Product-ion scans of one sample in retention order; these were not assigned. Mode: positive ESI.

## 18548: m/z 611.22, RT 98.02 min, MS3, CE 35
m/z (Th)  RA
===================
295.200   85
373.390   154
401.246   59
403.047   43
417.254   130
419.144   51
507.256   999
567.302   148
593.481   40

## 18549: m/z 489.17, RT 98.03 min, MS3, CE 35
m/z (Th)  RA
===================
199.247   350
229.175   234
231.037   143
262.936   110
292.961   89
369.222   832
383.277   999

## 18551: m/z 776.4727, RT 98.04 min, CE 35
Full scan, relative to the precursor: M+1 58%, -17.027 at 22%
m/z (Th)  RA
===================
551.210   53
655.310   647
759.219   999

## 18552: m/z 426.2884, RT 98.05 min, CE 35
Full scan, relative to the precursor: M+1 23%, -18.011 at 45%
m/z (Th)  RA
===================
135.962   61
153.073   85
157.912   67
169.141   63
201.256   82
206.216   126
210.882   101
241.267   128
281.152   252
284.171   69
313.107   96
334.370   197
339.418   974
343.062   77
382.344   329
385.692   231
390.430   337
393.070   113
395.278   283
398.133   51
407.742   158
408.413   999
409.388   198

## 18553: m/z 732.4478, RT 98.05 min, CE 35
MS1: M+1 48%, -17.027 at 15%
m/z (Th)  RA
===================
507.257   58
611.274   785
612.344   449
714.672   112
715.280   999
716.317   630

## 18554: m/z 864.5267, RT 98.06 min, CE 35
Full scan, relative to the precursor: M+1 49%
m/z (Th)  RA
===================
309.142   44
373.351   101
477.139   77
655.292   54
743.338   497
759.347   108
803.184   47
847.297   999

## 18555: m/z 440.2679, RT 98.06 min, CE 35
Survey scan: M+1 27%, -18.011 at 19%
m/z (Th)  RA
===================
159.166   213
169.141   110
170.092   47
182.132   75
215.180   59
223.264   97
245.042   81
249.952   41
255.307   94
263.329   56
277.065   65
279.964   46
281.175   149
299.002   60
330.010   93
338.981   64
346.296   104
351.319   62
358.317   90
359.665   150
365.193   61
369.365   93
370.770   113
373.180   66
377.823   42
387.083   313
388.887   63
394.416   81
403.354   113
409.309   203
422.298   999
423.320   132

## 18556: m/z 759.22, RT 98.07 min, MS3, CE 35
m/z (Th)  RA
===================
329.366   62
389.603   73
415.100   50
419.182   105
477.378   47
551.134   241
655.326   999
671.775   48
683.980   144
741.326   158

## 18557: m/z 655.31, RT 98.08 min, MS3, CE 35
m/z (Th)  RA
===================
264.332   178
271.100   71
313.336   94
329.390   90
343.213   80
373.157   253
399.336   125
445.558   176
447.186   133
460.968   50
551.450   999
567.373   62
611.238   72

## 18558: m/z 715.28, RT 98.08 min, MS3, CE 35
m/z (Th)  RA
===================
329.330   46
507.287   129
611.185   999
627.206   61
697.568   51

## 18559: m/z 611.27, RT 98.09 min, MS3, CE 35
m/z (Th)  RA
===================
207.013   117
211.247   106
221.154   118
225.233   150
310.955   229
312.973   75
357.124   114
359.305   397
374.799   75
403.507   207
463.558   69
507.117   999
507.781   133
523.012   303
567.392   89

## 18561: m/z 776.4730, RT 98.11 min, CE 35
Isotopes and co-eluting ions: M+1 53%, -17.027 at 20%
m/z (Th)  RA
===================
329.262   66
373.270   80
521.225   53
551.270   98
611.009   44
655.308   558
759.284   999

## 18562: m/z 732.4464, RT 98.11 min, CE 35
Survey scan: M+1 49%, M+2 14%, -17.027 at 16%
m/z (Th)  RA
===================
507.304   95
611.255   550
612.333   282
715.248   999
716.342   489

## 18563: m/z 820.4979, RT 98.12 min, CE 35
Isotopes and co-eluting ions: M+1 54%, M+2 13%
m/z (Th)  RA
===================
286.182   48
353.165   45
417.118   54
595.501   66
653.196   60
699.293   695
715.637   47
746.654   40
761.310   50
803.247   999
803.866   70

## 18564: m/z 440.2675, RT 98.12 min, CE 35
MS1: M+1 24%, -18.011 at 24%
m/z (Th)  RA
===================
147.154   82
148.995   48
184.939   70
187.174   178
189.105   81
200.946   63
210.889   47
222.908   73
236.954   51
241.291   103
245.276   47
247.257   63
253.124   76
255.294   109
277.260   174
295.236   132
340.253   83
340.998   48
353.264   139
365.165   80
365.801   90
371.171   47
378.375   92
383.343   191
386.963   127
391.028   107
394.952   57
395.854   75
403.983   85
404.855   134
406.469   78
409.090   99
418.038   141
421.332   461
422.309   999
431.758   48

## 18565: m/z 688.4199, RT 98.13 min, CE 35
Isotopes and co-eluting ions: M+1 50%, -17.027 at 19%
m/z (Th)  RA
===================
463.221   101
567.253   810
671.211   999

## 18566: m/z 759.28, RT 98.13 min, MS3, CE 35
m/z (Th)  RA
===================
294.997   45
329.055   57
417.382   68
419.277   107
447.354   46
507.140   52
551.266   146
593.331   112
611.862   109
655.236   999

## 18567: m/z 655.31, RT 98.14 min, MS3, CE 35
m/z (Th)  RA
===================
309.314   119
312.982   236
313.597   82
355.520   40
357.051   111
359.247   55
373.459   109
549.306   75
551.285   999
611.341   96

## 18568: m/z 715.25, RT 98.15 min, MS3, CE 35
m/z (Th)  RA
===================
373.189   60
416.987   41
477.372   49
507.168   85
611.334   999

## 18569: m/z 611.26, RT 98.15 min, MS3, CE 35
m/z (Th)  RA
===================
233.618   61
251.278   73
295.130   51
308.972   48
354.976   53
373.135   60
403.262   59
507.280   999
523.111   51

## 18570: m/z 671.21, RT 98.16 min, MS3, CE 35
m/z (Th)  RA
===================
463.307   97
567.237   999

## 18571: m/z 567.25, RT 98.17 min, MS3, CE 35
m/z (Th)  RA
===================
281.390   76
359.150   121
373.157   311
456.917   147
463.245   999

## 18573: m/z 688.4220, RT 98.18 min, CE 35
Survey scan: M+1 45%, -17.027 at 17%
m/z (Th)  RA
===================
463.114   105
567.253   847
671.195   999

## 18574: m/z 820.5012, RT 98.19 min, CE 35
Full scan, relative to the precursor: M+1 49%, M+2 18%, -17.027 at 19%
m/z (Th)  RA
===================
329.345   52
507.283   42
567.162   50
595.371   44
698.764   103
699.380   710
759.010   52
803.310   999

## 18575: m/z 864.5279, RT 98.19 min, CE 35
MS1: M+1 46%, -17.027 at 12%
m/z (Th)  RA
===================
327.372   91
329.193   150
477.181   198
521.181   117
533.610   47
593.459   47
608.393   45
655.559   51
697.507   43
699.267   78
741.254   84
743.258   886
846.599   137
847.316   999

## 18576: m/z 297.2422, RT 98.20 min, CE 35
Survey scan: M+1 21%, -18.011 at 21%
m/z (Th)  RA
===================
197.077   168
239.203   198
253.315   48
261.180   53
279.262   999

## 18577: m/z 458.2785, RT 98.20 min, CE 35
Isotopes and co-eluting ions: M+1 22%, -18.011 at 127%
m/z (Th)  RA
===================
129.106   63
134.875   67
153.086   175
155.035   44
161.132   72
172.944   58
179.208   98
187.043   119
189.139   79
286.053   70
322.226   83
326.364   139
358.225   99
360.227   50
370.999   74
385.673   89
390.775   146
393.915   52
399.449   138
402.296   52
408.886   319
412.057   173
421.702   68
422.392   62
423.502   70
427.138   341
435.930   130
439.506   491
440.379   999
441.250   483
443.856   40

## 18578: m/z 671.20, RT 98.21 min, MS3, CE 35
m/z (Th)  RA
===================
463.251   268
523.033   115
567.184   999

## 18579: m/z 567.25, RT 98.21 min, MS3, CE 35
m/z (Th)  RA
===================
373.207   46
463.329   999

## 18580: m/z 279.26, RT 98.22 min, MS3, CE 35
m/z (Th)  RA
===================
96.996    232
127.232   148
133.079   291
138.874   70
166.988   84
168.575   58
173.127   147
183.098   283
193.268   73
195.326   63
203.147   301
217.440   160
221.123   393
233.087   75
235.196   431
237.222   999
243.271   174
251.155   63
261.284   697

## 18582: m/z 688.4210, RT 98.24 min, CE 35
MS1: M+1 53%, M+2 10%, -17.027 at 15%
m/z (Th)  RA
===================
463.266   66
567.254   616
671.309   999

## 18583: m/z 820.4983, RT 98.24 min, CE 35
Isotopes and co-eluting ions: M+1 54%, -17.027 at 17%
m/z (Th)  RA
===================
329.310   120
505.486   60
595.362   66
611.375   155
655.376   67
699.307   693
788.624   70
802.832   181
803.449   999

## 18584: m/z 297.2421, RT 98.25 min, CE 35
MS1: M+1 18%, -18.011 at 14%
m/z (Th)  RA
===================
139.127   40
197.000   182
239.244   273
279.235   999
281.341   46

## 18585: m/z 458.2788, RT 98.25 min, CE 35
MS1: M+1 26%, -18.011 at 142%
m/z (Th)  RA
===================
168.994   74
173.223   110
204.886   43
223.003   56
243.133   166
271.336   166
283.281   69
327.146   80
351.195   40
365.357   146
368.003   65
379.279   88
385.895   119
387.417   59
391.319   220
394.414   180
395.437   51
397.291   160
398.457   66
399.434   207
405.423   71
409.072   821
427.042   434
430.296   142
431.208   89
432.135   65
440.309   999
441.220   557

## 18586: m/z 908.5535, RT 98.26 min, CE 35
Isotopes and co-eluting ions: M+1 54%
m/z (Th)  RA
===================
329.283   188
373.255   78
379.248   48
413.162   145
431.243   40
433.229   56
460.145   83
477.422   138
623.864   60
637.212   41
655.057   53
683.150   79
698.803   63
775.783   56
784.978   56
787.338   578
872.132   72
873.428   82
891.410   999

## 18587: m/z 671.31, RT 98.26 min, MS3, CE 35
m/z (Th)  RA
===================
265.042   48
463.280   230
567.228   999
652.753   93

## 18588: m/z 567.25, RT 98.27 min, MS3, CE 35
m/z (Th)  RA
===================
269.202   91
359.302   198
373.313   170
463.276   999
523.355   57

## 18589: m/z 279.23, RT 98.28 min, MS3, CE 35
m/z (Th)  RA
===================
95.071    93
126.868   41
135.129   128
137.071   104
147.186   42
179.442   73
183.020   201
203.169   117
219.478   50
221.304   365
235.275   75
237.204   271
243.257   146
251.342   46
261.076   999

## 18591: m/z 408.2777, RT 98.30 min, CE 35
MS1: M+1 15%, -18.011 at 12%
m/z (Th)  RA
===================
130.966   240
149.137   235
184.153   256
185.234   158
188.856   212
194.781   149
201.184   202
229.058   128
256.960   217
273.909   168
285.117   172
286.956   90
307.352   319
320.104   90
343.298   100
355.267   387
366.425   393
373.048   382
376.738   524
383.013   158
390.433   999
391.481   835

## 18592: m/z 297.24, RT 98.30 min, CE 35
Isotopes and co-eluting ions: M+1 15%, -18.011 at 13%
m/z (Th)  RA
===================
139.043   81
197.046   163
239.182   373
255.196   48
261.230   52
279.234   999

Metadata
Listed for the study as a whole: food metagenome, blank sample
Instrument: LTQ-FT (Thermo Fisher Scientific)
Sample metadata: food: Lactic acid bacteria beverages; organism: food metagenome
Study: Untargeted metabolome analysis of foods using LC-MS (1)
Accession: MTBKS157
